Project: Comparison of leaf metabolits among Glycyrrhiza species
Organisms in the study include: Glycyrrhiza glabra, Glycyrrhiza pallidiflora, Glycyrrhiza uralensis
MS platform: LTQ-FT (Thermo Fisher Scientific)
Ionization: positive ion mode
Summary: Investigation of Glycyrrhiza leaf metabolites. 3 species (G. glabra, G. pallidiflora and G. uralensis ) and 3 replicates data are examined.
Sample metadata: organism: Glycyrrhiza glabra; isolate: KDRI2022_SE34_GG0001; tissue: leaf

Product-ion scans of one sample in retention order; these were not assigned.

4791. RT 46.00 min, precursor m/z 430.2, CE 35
315.2 3
357.1 6
371.1 48
413.1 100

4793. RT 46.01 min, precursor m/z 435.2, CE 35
255.1 9
269.1 2
298.2 4
359.1 3
360.2 3
366.1 3
377.1 22
378.2 3
391.1 3
393.2 100
394.2 6
402.3 2
403.2 14
420.2 25

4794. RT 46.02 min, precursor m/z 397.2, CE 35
205.1 4
273.2 3
285.1 17
309.2 4
329.2 2
341.2 100
365.2 3

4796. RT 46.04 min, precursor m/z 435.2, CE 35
217.1 4
255.2 12
298.3 6
366.3 7
377.2 16
391.2 2
393.2 100
394.2 9
403.3 13
405.2 3
420.2 14

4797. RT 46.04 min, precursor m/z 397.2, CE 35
205.1 4
273.3 3
285.2 17
309.2 4
329.2 3
341.2 100
365.2 3

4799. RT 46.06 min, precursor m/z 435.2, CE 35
217.0 7
255.1 8
298.2 4
360.2 3
361.1 2
366.2 7
377.2 29
379.3 3
391.4 6
393.2 100
394.2 5
401.2 3
402.2 5
403.3 22
419.2 2
420.3 9
421.3 4

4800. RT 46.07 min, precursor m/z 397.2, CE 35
205.1 4
273.3 3
285.2 18
309.2 4
329.1 2
341.2 100
365.3 3

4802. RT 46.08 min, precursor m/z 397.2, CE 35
205.1 4
271.1 2
273.1 3
285.2 19
309.3 4
329.1 3
341.2 100
365.3 3
379.2 2

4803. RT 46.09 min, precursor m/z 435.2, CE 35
217.2 22
243.1 7
255.2 10
298.3 6
360.1 2
365.2 3
366.2 6
367.2 6
377.2 19
378.5 2
379.3 10
391.4 7
393.2 100
394.3 2
403.2 15
405.2 3
417.1 12
420.2 21

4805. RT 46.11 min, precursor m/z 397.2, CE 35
205.2 4
271.2 3
273.2 3
285.2 23
309.3 4
329.2 2
341.1 100
365.2 3

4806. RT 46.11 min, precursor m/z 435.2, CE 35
217.1 60
243.1 16
255.1 6
337.3 2
363.4 2
365.6 4
366.3 9
367.4 4
377.3 20
379.1 19
391.2 3
393.3 100
394.3 8
402.2 7
403.2 15
417.3 15
420.2 23

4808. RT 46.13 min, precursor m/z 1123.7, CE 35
863.5 3
994.6 7
1037.6 3
1065.6 100
1066.6 3
1095.6 4
1105.7 26

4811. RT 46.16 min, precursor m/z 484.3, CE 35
351.1 7
355.1 4
369.2 13
381.2 17
393.2 100
399.1 14
411.1 20
425.2 10
449.3 22
467.1 48

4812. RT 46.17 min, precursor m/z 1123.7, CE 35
863.5 2
994.6 8
1037.7 4
1065.6 100
1066.6 4
1095.6 3
1105.7 24

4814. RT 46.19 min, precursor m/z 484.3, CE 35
351.2 8
355.1 4
369.1 13
381.3 17
393.2 100
399.1 13
411.1 20
425.3 11
449.3 21
467.1 46

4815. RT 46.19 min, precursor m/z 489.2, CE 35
187.1 4
256.2 2
391.2 6
392.3 2
405.4 2
419.2 4
420.2 5
421.3 48
433.2 100
434.3 4
445.7 3
447.3 91
448.3 7
471.4 8

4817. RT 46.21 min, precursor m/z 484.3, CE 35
351.1 8
355.1 5
369.2 13
381.3 17
393.2 100
399.1 13
411.1 22
425.3 10
449.3 24
467.1 50

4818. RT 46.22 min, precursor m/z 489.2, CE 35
175.2 3
365.2 4
378.7 3
391.1 13
392.3 3
405.3 2
415.5 2
420.2 4
421.3 40
422.3 7
429.4 5
433.2 98
434.3 4
447.2 100
448.3 11
471.2 6

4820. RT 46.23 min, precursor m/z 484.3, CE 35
351.2 8
355.1 5
369.2 15
381.3 17
393.2 100
399.1 13
411.1 22
425.2 11
449.3 23
467.1 49

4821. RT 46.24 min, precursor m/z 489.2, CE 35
187.2 3
377.1 2
378.2 2
391.2 8
420.2 5
421.2 45
429.3 4
433.3 73
447.2 100
448.3 4
471.2 6

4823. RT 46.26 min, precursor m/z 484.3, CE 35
351.2 8
355.1 6
369.1 16
381.2 17
393.2 100
399.1 15
411.1 25
425.2 11
449.3 25
467.1 51

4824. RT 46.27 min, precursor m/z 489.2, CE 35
187.1 3
229.2 3
255.3 3
364.3 3
391.2 10
397.4 2
403.2 3
405.4 2
420.1 4
421.2 50
422.3 3
429.4 3
433.2 91
434.2 4
447.2 100
448.3 11
471.4 4

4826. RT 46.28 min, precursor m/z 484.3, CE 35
351.1 9
355.2 7
369.1 20
381.2 17
393.2 100
399.2 15
411.1 27
425.2 13
449.3 26
467.1 57

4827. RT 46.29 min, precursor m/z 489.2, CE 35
187.1 5
364.1 3
365.3 4
373.3 2
377.2 2
379.3 2
391.2 5
420.2 10
421.3 46
422.3 4
433.2 100
434.3 10
447.2 84
448.3 5
471.3 3

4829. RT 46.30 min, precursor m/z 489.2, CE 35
323.1 3
364.2 4
365.2 4
373.0 4
391.3 7
420.1 7
421.3 36
433.3 100
434.2 10
446.7 12
447.4 89
448.5 3
471.1 8

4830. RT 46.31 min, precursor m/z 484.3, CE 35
351.1 10
355.1 11
369.1 26
381.2 15
393.2 100
399.1 15
411.1 37
425.3 16
449.3 32
467.1 68

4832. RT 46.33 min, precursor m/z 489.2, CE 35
187.1 2
361.2 2
364.1 6
365.3 8
377.1 3
378.9 3
391.2 12
392.2 3
420.2 13
421.2 57
429.3 3
433.2 96
434.2 9
447.2 100
448.2 8
471.2 3

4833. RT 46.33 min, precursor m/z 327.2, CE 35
271.1 100

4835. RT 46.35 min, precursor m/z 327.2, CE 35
271.1 100

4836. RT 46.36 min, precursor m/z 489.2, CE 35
365.2 6
391.1 9
420.1 14
421.3 50
433.2 100
434.1 5
447.2 78
448.3 3
471.5 3

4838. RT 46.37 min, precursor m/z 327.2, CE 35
271.1 100

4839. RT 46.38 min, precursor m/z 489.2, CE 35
364.1 5
365.3 5
377.2 2
379.1 2
391.2 10
420.1 17
421.3 44
429.4 2
433.2 100
434.2 8
446.7 7
447.4 63
448.2 4
471.2 3

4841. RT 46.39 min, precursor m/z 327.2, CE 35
271.1 100

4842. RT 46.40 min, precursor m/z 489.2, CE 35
364.1 4
365.2 7
377.2 2
391.2 7
420.1 26
421.2 60
433.2 100
434.2 4
447.3 68
448.3 5
471.3 6

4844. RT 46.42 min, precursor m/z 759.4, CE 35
465.3 76
535.3 100
689.4 8

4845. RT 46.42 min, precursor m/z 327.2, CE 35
271.1 100

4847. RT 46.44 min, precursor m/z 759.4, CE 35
465.2 80
535.3 100
597.5 2
689.4 8

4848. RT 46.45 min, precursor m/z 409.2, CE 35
193.1 3
219.1 3
221.1 5
247.1 4
279.2 3
335.2 3
341.2 3
353.2 100

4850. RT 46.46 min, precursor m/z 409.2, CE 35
193.1 4
219.1 4
221.1 6
247.2 4
279.1 3
335.2 3
341.2 4
353.1 100

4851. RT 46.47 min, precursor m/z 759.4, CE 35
465.3 79
535.3 100
597.4 3
689.4 8

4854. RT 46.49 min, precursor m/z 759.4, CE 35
465.2 78
535.3 100
536.3 2
597.4 2
689.4 9

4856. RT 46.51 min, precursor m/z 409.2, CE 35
193.1 3
219.2 4
221.2 6
247.2 4
279.1 3
335.2 3
341.2 3
353.1 100

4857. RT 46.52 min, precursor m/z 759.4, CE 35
465.2 78
535.3 100
597.4 2
689.4 9

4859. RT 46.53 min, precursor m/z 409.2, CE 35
193.1 4
219.1 3
221.1 6
247.2 4
279.2 3
335.1 3
341.2 4
353.1 100

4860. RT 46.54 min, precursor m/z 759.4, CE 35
465.2 79
535.3 100
597.4 3
689.4 9

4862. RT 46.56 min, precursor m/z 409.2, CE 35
193.1 4
219.1 3
221.2 5
247.2 4
279.1 3
335.1 3
341.1 3
353.2 100

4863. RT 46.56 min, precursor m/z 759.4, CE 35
465.2 83
535.3 100
597.5 2
689.4 8

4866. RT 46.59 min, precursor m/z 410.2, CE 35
193.1 3
219.1 2
221.1 3
222.1 3
248.1 2
280.2 2
336.1 3
342.2 3
353.2 20
354.2 100

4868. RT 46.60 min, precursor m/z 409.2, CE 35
193.2 3
219.2 3
221.2 5
247.2 3
279.2 2
335.1 3
341.3 3
353.2 100

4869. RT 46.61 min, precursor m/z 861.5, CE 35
549.3 5
550.3 8
551.3 27
552.3 9
553.4 3
677.5 2
695.5 5
745.5 3
762.6 3
763.5 7
775.4 100
815.5 2
843.5 26

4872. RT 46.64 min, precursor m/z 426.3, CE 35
285.1 2
297.1 38
311.3 8
353.1 100
367.2 2
409.1 16

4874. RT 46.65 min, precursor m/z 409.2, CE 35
193.1 3
219.1 3
221.1 5
247.1 3
279.2 3
335.2 2
341.2 3
353.1 100

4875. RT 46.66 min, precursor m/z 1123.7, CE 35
863.4 3
994.6 7
1037.6 4
1065.6 100
1066.7 4
1095.7 4
1105.7 24

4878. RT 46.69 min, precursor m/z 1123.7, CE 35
863.5 2
994.6 8
1037.6 4
1065.6 100
1066.6 3
1095.7 3
1105.6 24

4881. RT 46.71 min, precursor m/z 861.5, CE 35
525.3 3
535.4 3
549.3 4
550.3 4
551.3 24
552.3 6
553.4 3
609.4 3
677.4 5
695.4 15
723.5 2
735.5 2
745.4 2
762.9 3
763.5 7
775.4 100
815.4 3
843.4 29

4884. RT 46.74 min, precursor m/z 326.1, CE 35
165.1 2
269.2 31
270.1 100

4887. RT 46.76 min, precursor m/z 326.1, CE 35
165.0 2
269.2 28
270.1 100

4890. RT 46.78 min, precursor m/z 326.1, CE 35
165.1 2
269.2 31
270.1 100

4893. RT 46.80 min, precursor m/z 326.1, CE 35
165.1 2
269.1 29
270.1 100

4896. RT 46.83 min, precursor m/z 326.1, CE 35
165.1 2
269.1 26
270.1 100

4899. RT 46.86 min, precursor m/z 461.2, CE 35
391.4 2
392.2 3
393.2 3
405.2 100
446.3 5

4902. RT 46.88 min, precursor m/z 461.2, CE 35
392.2 7
393.3 8
405.2 100
419.3 2

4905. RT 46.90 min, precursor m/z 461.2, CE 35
392.1 3
393.2 7
405.2 100
446.1 2

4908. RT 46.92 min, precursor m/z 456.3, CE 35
315.1 3
327.1 13
341.3 6
351.1 14
371.1 18
383.1 92
397.2 4
439.1 100

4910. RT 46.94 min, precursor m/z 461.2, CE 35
364.2 2
392.1 10
393.3 23
405.3 100
446.3 10

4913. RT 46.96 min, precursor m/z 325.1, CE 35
165.1 3
269.1 100

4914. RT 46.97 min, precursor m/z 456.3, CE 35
315.1 4
327.1 13
341.2 7
351.2 15
371.1 21
381.3 2
383.1 100
397.2 3
439.2 55

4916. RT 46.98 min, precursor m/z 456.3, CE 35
315.1 3
327.1 12
341.2 7
351.2 15
371.1 20
381.2 2
383.1 100
397.3 3
439.1 50

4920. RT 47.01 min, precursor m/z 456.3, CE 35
315.2 4
327.1 14
341.2 8
351.1 15
371.1 22
381.3 2
383.1 100
397.2 3
439.1 49

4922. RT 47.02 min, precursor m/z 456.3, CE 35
315.1 3
327.1 13
341.2 7
351.2 13
371.1 21
383.1 100
397.2 3
439.2 47

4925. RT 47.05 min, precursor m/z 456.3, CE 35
315.1 4
327.2 14
341.2 7
351.2 15
371.1 20
383.1 100
397.3 3
439.2 48

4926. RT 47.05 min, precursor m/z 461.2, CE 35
213.2 3
243.7 4
256.2 15
301.2 5
321.1 3
362.3 3
386.2 4
391.4 5
392.2 7
393.2 2
399.3 3
403.3 3
405.2 37
416.4 2
419.3 3
431.4 6
443.5 9
446.2 100

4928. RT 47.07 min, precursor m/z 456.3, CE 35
315.1 3
327.2 14
341.2 7
351.2 16
371.1 21
381.3 2
383.1 100
397.2 3
439.1 51

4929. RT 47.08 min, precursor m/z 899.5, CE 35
461.2 17
671.4 12
693.4 12
767.6 10
768.6 9
771.3 13
809.5 13
810.6 13
825.3 17
830.3 32
831.4 100
839.4 27
841.4 12
842.3 11
843.5 31
857.4 18
881.6 11
884.4 14
